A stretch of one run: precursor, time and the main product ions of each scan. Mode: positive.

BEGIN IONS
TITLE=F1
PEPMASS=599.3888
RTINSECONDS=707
599.391 999
298.202 120
184.169 100
216.123 78
499.303 73
385.271 47
302.198 21
459.269 13
285.181 10
467.349 9
166.158 6
END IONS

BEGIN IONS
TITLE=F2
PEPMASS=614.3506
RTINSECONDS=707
398.278 999
426.272 790
327.205 486
313.189 405
189.087 354
299.210 198
324.227 165
381.248 140
225.159 130
285.190 74
197.166 68
458.264 66
211.143 54
214.120 53
256.165 51
228.137 47
599.373 47
174.124 47
157.097 47
242.191 44
END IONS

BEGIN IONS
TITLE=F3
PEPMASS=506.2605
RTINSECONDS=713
189.086 999
506.262 319
336.157 172
120.081 118
318.182 92
273.158 42
END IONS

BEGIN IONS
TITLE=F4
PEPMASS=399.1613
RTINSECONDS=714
347.656 999
390.159 235
317.881 224
312.140 210
202.105 206
347.160 204
199.142 178
201.150 150
200.146 134
318.219 124
297.127 123
245.146 122
184.135 112
284.166 103
311.084 99
284.686 99
376.158 97
293.080 96
283.095 92
300.073 87
306.125 85
303.129 85
END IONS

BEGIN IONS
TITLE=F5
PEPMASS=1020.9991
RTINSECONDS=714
651.343 999
908.400 331
301.151 298
892.454 280
890.419 247
497.287 190
893.451 186
244.128 173
908.441 169
909.407 151
652.342 146
890.375 146
667.348 142
576.316 140
667.323 139
667.374 132
155.079 119
226.118 119
592.301 119
892.421 113
495.219 109
424.223 108
END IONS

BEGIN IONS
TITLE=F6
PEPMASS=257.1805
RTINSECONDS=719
199.144 999
202.108 807
143.096 271
257.182 242
123.117 226
145.049 211
203.110 208
144.101 164
179.127 148
245.152 114
243.146 113
239.144 99
193.140 91
171.149 90
162.075 84
144.112 79
158.109 73
227.145 64
184.135 64
184.097 48
145.126 48
190.124 46
END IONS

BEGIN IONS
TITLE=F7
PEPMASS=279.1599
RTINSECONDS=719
149.023 999
120.081 173
205.085 94
END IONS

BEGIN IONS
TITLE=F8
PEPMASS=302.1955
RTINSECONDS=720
302.198 999
284.110 158
202.105 107
162.075 33
123.117 21
102.091 20
244.156 16
246.137 15
285.125 14
284.175 13
216.124 12
284.189 12
248.101 10
145.050 10
171.110 10
142.128 8
245.150 7
END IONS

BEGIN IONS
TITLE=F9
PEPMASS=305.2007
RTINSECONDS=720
305.205 999
202.107 914
193.137 780
302.200 715
123.119 538
145.051 368
143.096 367
227.130 333
271.837 293
102.094 289
284.185 263
265.168 236
245.154 198
245.142 187
303.192 173
228.143 155
287.149 152
81.075 142
189.130 142
162.069 133
246.131 121
203.108 114
END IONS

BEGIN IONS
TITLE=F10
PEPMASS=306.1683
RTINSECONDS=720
306.171 999
165.106 184
265.161 174
202.105 107
302.208 103
284.183 88
289.171 86
170.126 53
188.018 48
157.108 44
131.132 41
219.172 40
178.114 39
271.098 38
216.119 34
123.111 32
171.133 30
289.145 30
288.215 30
277.145 29
271.188 29
260.098 28
END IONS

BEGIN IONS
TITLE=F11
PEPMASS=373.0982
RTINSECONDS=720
357.068 999
268.998 426
267.003 157
355.073 121
268.002 73
73.049 71
282.068 40
END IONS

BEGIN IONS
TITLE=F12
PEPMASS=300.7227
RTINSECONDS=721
216.124 999
193.139 637
217.126 443
102.092 364
202.107 354
123.117 331
159.065 211
283.108 181
203.110 117
124.120 105
103.094 65
176.091 55
160.068 54
242.142 49
END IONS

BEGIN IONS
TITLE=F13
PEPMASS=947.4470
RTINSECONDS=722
741.368 999
759.370 966
472.235 962
743.367 678
731.369 569
284.161 434
555.266 413
537.275 387
488.245 362
555.291 331
189.086 329
272.123 328
741.330 271
460.254 264
527.287 229
725.335 221
723.336 181
171.079 176
628.293 162
476.213 153
459.226 151
731.405 135
END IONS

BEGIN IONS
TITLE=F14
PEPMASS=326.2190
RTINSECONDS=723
326.218 999
281.158 311
87.045 135
308.181 57
195.113 55
308.114 52
285.029 33
291.086 29
280.045 28
304.200 20
303.139 20
224.769 17
304.679 15
280.085 14
END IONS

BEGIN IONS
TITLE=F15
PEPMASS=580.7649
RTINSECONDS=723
258.110 999
301.149 912
543.198 747
244.125 746
434.197 623
177.102 497
171.075 457
286.102 444
226.117 384
70.067 379
525.214 370
302.146 352
497.187 339
155.079 336
371.197 330
462.187 321
405.686 316
525.180 298
399.182 284
120.081 283
479.184 280
357.156 246
END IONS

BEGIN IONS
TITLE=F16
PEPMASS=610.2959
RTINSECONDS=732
286.140 999
574.145 543
483.100 427
173.093 385
315.043 285
535.292 252
116.071 243
171.075 196
543.254 171
415.196 167
314.038 164
531.150 135
316.050 123
598.288 116
70.067 113
442.231 110
330.033 95
444.218 95
553.266 86
357.174 82
592.302 77
472.217 75
END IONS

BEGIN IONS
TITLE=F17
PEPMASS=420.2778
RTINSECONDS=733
420.278 999
313.214 270
216.126 249
202.108 165
341.246 116
312.716 101
356.043 88
123.116 75
402.067 59
286.042 56
159.068 55
314.038 47
217.125 41
367.250 41
203.112 36
284.183 36
342.239 34
416.226 33
301.207 32
242.133 29
417.228 27
286.184 27
END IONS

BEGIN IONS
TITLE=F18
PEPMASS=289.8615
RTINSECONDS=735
202.106 999
123.117 436
143.093 374
216.125 333
245.153 272
243.148 267
184.132 192
284.184 180
145.050 179
81.073 123
190.127 106
193.135 101
227.135 97
285.195 97
169.094 96
217.820 95
228.125 93
124.120 83
162.075 75
126.052 72
284.202 71
256.826 71
END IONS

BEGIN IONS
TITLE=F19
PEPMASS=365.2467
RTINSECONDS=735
202.106 999
302.194 356
284.189 338
193.140 295
285.188 283
284.687 280
123.117 249
143.095 233
324.217 202
145.050 164
245.149 163
265.160 162
345.248 161
227.141 153
203.107 143
184.134 141
102.092 139
228.138 137
334.723 121
243.149 115
335.220 110
345.229 98
END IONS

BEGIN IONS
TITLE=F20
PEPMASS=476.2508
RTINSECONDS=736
476.246 999
262.128 362
216.122 270
244.112 47
123.121 36
204.085 27
458.238 24
288.140 19
187.065 17
END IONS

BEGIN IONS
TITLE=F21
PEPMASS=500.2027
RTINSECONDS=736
500.206 999
398.153 369
397.651 332
451.671 149
286.139 139
358.140 123
438.177 121
189.084 120
442.666 102
439.177 101
389.145 100
261.137 98
357.224 91
120.085 87
401.179 87
205.104 83
482.178 80
272.114 78
260.135 74
414.150 74
116.079 70
177.104 67
END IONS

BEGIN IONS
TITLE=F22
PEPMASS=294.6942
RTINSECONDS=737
202.107 999
123.117 539
193.139 454
216.122 277
143.095 252
245.151 199
145.050 198
250.157 170
102.093 155
284.185 139
184.133 98
243.147 93
227.140 89
293.191 78
81.073 72
223.822 54
228.120 51
162.076 49
190.126 49
271.171 46
265.165 44
203.109 44
END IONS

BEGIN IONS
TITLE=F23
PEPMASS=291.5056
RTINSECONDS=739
202.108 999
123.117 504
203.109 308
143.094 296
245.149 293
216.124 234
145.050 214
124.120 199
227.138 170
246.156 159
81.072 150
102.092 145
243.147 141
184.134 135
284.188 134
233.127 132
250.156 118
217.129 107
159.065 105
193.138 99
204.111 95
228.135 91
END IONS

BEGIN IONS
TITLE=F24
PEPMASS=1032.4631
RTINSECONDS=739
828.378 999
571.266 769
1032.456 394
399.190 251
860.383 220
456.210 193
656.281 193
842.367 176
286.105 171
543.191 157
371.194 146
543.219 142
497.199 133
525.203 129
899.388 125
729.290 92
434.198 87
713.307 85
829.387 70
701.278 70
810.337 69
836.449 68
END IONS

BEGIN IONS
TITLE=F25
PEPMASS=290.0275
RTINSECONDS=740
202.108 999
123.117 435
143.095 313
245.150 246
216.124 227
145.050 190
284.185 179
203.110 163
227.139 149
243.147 134
184.134 130
285.186 118
81.071 109
250.154 108
228.133 84
162.076 83
124.120 77
193.139 72
190.125 63
284.686 59
246.154 51
159.065 50
END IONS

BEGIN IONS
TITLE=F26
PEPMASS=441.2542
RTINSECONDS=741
211.143 999
183.112 697
231.115 475
286.158 52
185.018 46
295.093 45
END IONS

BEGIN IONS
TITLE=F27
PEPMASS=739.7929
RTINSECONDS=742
189.087 999
603.279 327
651.311 145
594.286 130
691.339 94
472.221 94
387.203 93
633.297 76
268.129 76
396.192 73
660.298 61
604.277 58
493.243 56
415.200 55
730.353 53
120.081 52
612.310 51
444.226 51
86.061 49
523.254 48
506.226 46
290.149 45
END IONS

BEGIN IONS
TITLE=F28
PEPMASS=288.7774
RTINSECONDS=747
202.108 999
123.117 459
143.094 322
245.150 251
216.123 205
284.185 205
243.147 170
145.049 164
227.137 151
184.134 131
250.155 121
81.071 98
285.184 82
228.124 82
190.126 82
162.076 81
193.139 75
203.110 74
284.686 65
85.065 49
159.065 42
271.172 41
END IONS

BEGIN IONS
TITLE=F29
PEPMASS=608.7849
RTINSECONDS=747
541.225 999
189.087 909
460.255 488
488.251 254
171.076 214
188.103 186
375.164 146
542.230 141
523.215 138
513.237 119
284.158 117
341.180 101
256.167 98
177.102 93
559.247 90
371.153 90
573.308 89
412.178 84
505.200 84
428.172 71
86.060 66
300.122 64
END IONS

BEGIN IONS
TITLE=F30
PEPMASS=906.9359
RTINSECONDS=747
543.260 999
761.876 416
768.406 414
906.941 402
768.366 286
640.318 269
883.421 268
713.363 226
712.393 204
842.902 201
826.424 199
515.255 172
472.227 170
769.363 165
412.214 160
387.203 153
762.374 150
396.194 148
884.470 147
711.354 147
883.470 140
415.187 122
END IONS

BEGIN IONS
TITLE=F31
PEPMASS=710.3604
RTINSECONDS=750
302.136 999
359.158 437
189.085 320
171.076 231
663.340 219
368.231 193
396.221 182
681.353 180
438.238 160
653.369 136
493.239 127
550.274 121
635.369 116
666.332 115
353.212 112
578.330 108
283.139 104
284.124 95
351.206 91
579.332 91
635.326 91
509.298 84
END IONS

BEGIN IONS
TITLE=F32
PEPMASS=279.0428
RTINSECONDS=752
149.023 999
202.105 282
123.115 130
143.094 96
205.080 73
243.148 66
184.129 62
245.149 55
203.108 50
227.142 44
145.044 42
END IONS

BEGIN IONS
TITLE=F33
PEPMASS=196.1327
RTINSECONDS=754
196.133 999
178.121 303
122.060 186
178.076 51
154.966 20
178.093 13
136.072 12
END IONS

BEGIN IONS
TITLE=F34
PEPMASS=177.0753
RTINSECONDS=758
89.062 999
177.077 414
61.032 300
149.046 219
133.051 77
END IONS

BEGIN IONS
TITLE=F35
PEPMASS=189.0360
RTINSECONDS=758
189.038 999
160.954 202
143.084 158
105.033 117
146.975 112
142.955 65
147.957 57
144.994 52
172.105 41
171.021 41
101.094 39
145.070 38
114.947 34
161.122 30
146.966 29
142.936 28
133.113 28
128.063 27
118.939 26
101.059 24
171.083 20
141.964 19
END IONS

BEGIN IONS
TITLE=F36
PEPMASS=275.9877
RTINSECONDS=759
202.107 999
123.117 361
245.148 250
243.146 236
143.093 197
145.049 184
193.137 127
203.112 122
227.145 114
184.133 100
81.070 96
228.122 80
102.092 71
188.990 71
259.111 69
256.826 61
124.121 56
85.065 54
156.104 54
240.105 48
235.020 47
162.079 46
END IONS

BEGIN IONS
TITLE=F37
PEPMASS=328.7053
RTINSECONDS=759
202.106 999
216.123 314
123.118 245
203.108 194
145.049 189
257.161 168
243.146 156
143.094 154
250.156 153
246.135 148
265.161 137
324.213 134
184.134 127
245.150 121
284.187 107
325.226 98
217.127 92
162.073 84
285.183 82
124.122 77
247.134 73
256.829 73
END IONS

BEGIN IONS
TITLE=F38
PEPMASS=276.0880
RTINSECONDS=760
202.107 999
123.116 541
245.153 317
143.094 305
243.151 283
145.049 271
193.141 224
102.092 170
184.133 149
259.116 114
203.111 114
190.130 110
187.990 87
162.078 84
235.131 83
230.985 83
246.139 77
169.091 64
84.081 59
241.149 54
234.161 54
227.131 53
END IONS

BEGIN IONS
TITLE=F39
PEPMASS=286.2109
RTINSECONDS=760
202.109 999
112.077 517
123.117 383
223.145 310
145.052 290
143.095 249
243.147 237
284.184 234
226.054 175
81.070 151
173.091 150
203.109 146
184.132 142
245.148 140
193.139 140
268.120 110
227.141 104
162.081 97
256.161 89
116.070 87
84.083 84
198.130 75
END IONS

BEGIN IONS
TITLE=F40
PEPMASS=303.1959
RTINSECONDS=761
202.106 999
123.117 423
143.094 233
284.185 221
243.147 217
145.048 209
216.129 196
245.148 146
303.194 145
284.689 136
227.138 109
190.123 107
169.091 98
184.135 95
124.121 90
203.110 81
250.163 81
256.825 73
162.075 72
267.171 70
263.923 70
228.143 65
END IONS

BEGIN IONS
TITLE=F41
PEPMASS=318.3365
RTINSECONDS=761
202.108 999
123.115 533
284.188 343
227.138 271
245.149 271
258.168 249
145.049 212
143.097 199
184.135 192
300.130 152
81.070 151
256.143 140
142.123 130
302.200 125
162.074 123
245.161 117
171.127 114
203.113 110
272.116 103
300.155 101
243.150 97
156.139 97
END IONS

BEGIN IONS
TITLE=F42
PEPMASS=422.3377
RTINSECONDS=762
212.148 999
211.145 982
182.190 820
END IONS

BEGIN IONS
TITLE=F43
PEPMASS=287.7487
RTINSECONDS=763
202.108 999
123.116 459
143.094 295
284.186 247
145.048 214
243.149 206
216.122 199
245.149 197
285.182 163
227.140 155
203.112 143
250.154 128
184.133 123
284.688 99
81.071 93
193.137 79
190.124 77
156.106 72
185.121 66
162.072 60
102.091 52
286.172 48
END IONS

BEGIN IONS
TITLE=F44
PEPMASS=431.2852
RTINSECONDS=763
202.108 999
284.684 599
285.181 393
123.117 378
284.189 370
143.095 311
211.144 242
216.117 235
245.146 201
416.220 201
384.733 188
250.157 174
184.138 173
385.231 164
193.141 160
302.196 145
345.243 145
406.253 134
203.109 131
324.215 130
391.748 126
317.875 120
END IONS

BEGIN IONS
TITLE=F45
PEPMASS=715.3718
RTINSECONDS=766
295.097 999
505.234 274
715.369 116
313.105 104
459.229 43
END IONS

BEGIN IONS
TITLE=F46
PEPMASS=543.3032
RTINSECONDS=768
133.085 999
173.080 539
89.060 483
525.241 384
155.067 336
287.146 316
525.282 299
177.109 297
499.273 291
239.143 288
199.086 223
195.119 221
305.154 195
455.235 179
99.044 176
349.179 174
111.045 157
87.042 156
87.050 148
393.232 148
195.135 143
216.124 137
END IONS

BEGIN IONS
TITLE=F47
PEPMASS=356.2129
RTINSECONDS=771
356.212 999
202.107 533
143.094 453
315.171 255
245.151 239
123.117 194
285.186 160
216.123 157
145.049 136
284.186 108
268.001 103
284.688 95
184.133 92
298.198 89
311.070 82
227.139 81
203.109 79
156.102 78
324.217 74
310.091 61
243.148 57
327.229 49
END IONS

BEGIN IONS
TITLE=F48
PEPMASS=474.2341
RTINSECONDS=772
474.234 999
260.113 549
216.121 114
123.116 34
203.055 32
286.130 23
END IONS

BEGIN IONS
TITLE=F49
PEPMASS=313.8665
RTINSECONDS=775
202.107 999
216.123 568
123.117 478
143.094 315
250.155 277
245.149 207
145.049 182
203.110 165
243.147 147
227.138 130
284.187 115
159.064 115
184.133 113
228.130 108
217.125 104
285.185 101
81.071 100
124.119 75
270.775 72
190.124 70
261.833 67
162.076 57
END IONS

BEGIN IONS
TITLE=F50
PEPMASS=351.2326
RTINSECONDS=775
202.105 999
123.116 303
306.180 289
203.112 286
184.132 279
216.124 258
143.094 240
199.122 209
284.187 203
245.148 188
145.049 187
324.215 185
285.189 169
284.685 161
305.109 149
302.192 148
196.129 144
234.176 142
327.231 140
341.249 130
184.169 126
170.118 118
END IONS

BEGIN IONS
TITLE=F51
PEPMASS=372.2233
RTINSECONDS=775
356.071 999
372.223 719
267.997 453
322.175 247
267.001 205
265.159 180
202.106 147
360.160 129
216.123 118
346.148 117
215.114 78
73.048 70
302.190 66
355.072 53
159.065 52
282.052 51
324.215 46
123.114 45
END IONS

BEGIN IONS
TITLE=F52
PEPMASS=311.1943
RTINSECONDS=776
202.106 999
193.140 517
302.193 462
123.118 444
216.121 372
143.095 344
311.199 314
145.048 254
293.200 232
303.194 214
243.144 198
258.169 191
203.114 187
290.196 173
284.194 157
227.145 153
245.143 146
223.831 140
238.915 137
156.102 132
298.205 132
293.705 131
END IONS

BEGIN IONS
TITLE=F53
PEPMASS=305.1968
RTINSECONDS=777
202.108 999
123.117 465
216.123 406
143.094 310
250.155 250
245.149 217
284.186 208
145.050 193
243.146 187
227.139 180
184.135 122
81.071 111
203.111 99
190.126 87
228.126 84
159.065 76
285.187 75
284.688 64
162.075 62
217.127 57
84.081 43
156.105 41
END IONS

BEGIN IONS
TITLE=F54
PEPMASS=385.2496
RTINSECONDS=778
202.109 999
285.189 481
281.048 401
245.149 317
278.194 316
123.119 294
344.058 283
306.692 259
284.182 258
184.169 231
221.088 223
324.236 220
216.122 195
246.140 192
143.093 181
228.130 177
203.116 174
147.064 173
325.215 165
199.118 151
346.230 142
298.050 141
END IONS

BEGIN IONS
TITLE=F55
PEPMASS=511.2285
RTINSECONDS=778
267.109 999
511.234 127
267.051 73
245.113 60
END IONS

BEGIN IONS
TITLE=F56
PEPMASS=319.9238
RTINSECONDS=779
202.108 999
302.195 857
143.095 472
123.117 409
245.150 404
216.123 332
145.048 302
284.185 253
193.140 219
293.196 219
243.150 205
274.857 205
223.824 199
284.690 155
303.200 144
228.123 142
227.137 141
203.109 141
236.833 133
234.178 133
246.141 131
81.073 116
END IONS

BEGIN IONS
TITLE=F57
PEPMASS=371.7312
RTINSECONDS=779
356.070 999
267.999 359
267.000 159
193.139 111
202.107 107
250.155 105
371.730 102
216.123 95
291.194 68
265.159 68
322.177 60
143.094 59
123.117 58
73.049 58
245.152 58
355.068 48
184.134 41
END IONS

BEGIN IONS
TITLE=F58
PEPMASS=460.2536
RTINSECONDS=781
460.256 999
360.167 387
320.132 106
159.066 43
END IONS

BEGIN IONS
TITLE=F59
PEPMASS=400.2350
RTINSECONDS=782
400.231 999
202.106 510
302.157 316
293.171 310
216.122 266
250.154 258
284.689 161
143.094 154
123.115 145
243.147 103
285.181 95
184.134 90
324.214 87
384.736 81
284.181 79
245.145 79
145.052 79
291.192 69
385.262 63
298.169 59
341.240 55
313.077 54
END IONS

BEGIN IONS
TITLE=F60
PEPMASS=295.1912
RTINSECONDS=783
202.107 999
123.117 531
245.150 310
143.094 307
243.149 243
216.121 209
285.182 190
284.188 182
145.050 180
203.114 164
184.132 136
250.152 136
286.169 125
227.139 118
256.830 118
190.127 115
162.076 72
228.139 71
81.072 68
159.063 68
185.126 67
156.102 65
END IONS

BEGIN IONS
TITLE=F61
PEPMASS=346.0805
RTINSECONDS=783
202.106 999
123.116 581
216.124 495
143.095 482
245.148 383
285.190 299
250.154 269
258.057 262
324.214 255
203.109 237
227.139 235
184.134 221
145.050 213
81.072 175
284.182 161
243.146 149
217.125 146
228.120 145
328.122 141
162.077 140
124.117 130
284.197 102
END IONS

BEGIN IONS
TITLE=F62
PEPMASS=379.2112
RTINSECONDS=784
202.106 999
272.153 965
216.121 932
379.212 796
302.171 508
123.116 436
285.186 383
284.186 351
203.108 344
246.134 328
143.096 324
284.688 304
250.154 273
260.111 252
336.218 248
325.224 241
227.147 211
159.063 209
346.158 200
187.073 194
299.206 192
145.053 187
END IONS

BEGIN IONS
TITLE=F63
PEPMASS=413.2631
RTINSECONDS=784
202.106 999
285.186 588
143.093 342
284.188 340
216.123 265
245.152 263
250.154 256
123.117 203
228.127 174
385.239 171
384.745 171
384.048 164
311.201 154
203.112 142
284.857 142
402.211 137
184.130 135
325.719 123
384.244 122
324.207 112
145.047 109
159.062 102
END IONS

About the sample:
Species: Aspergillus sydowii
Acquired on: TripleTOF 5600
Study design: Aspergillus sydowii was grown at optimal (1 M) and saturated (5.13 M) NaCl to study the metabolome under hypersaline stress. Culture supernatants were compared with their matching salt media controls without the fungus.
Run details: material: culture supernatant; treatment: 1 M NaCl (optimal); strain: EXF-12860; time: 4 days; method: TripleTOF 5600+ positive, Phenyl-Hexyl nanoLC
Project: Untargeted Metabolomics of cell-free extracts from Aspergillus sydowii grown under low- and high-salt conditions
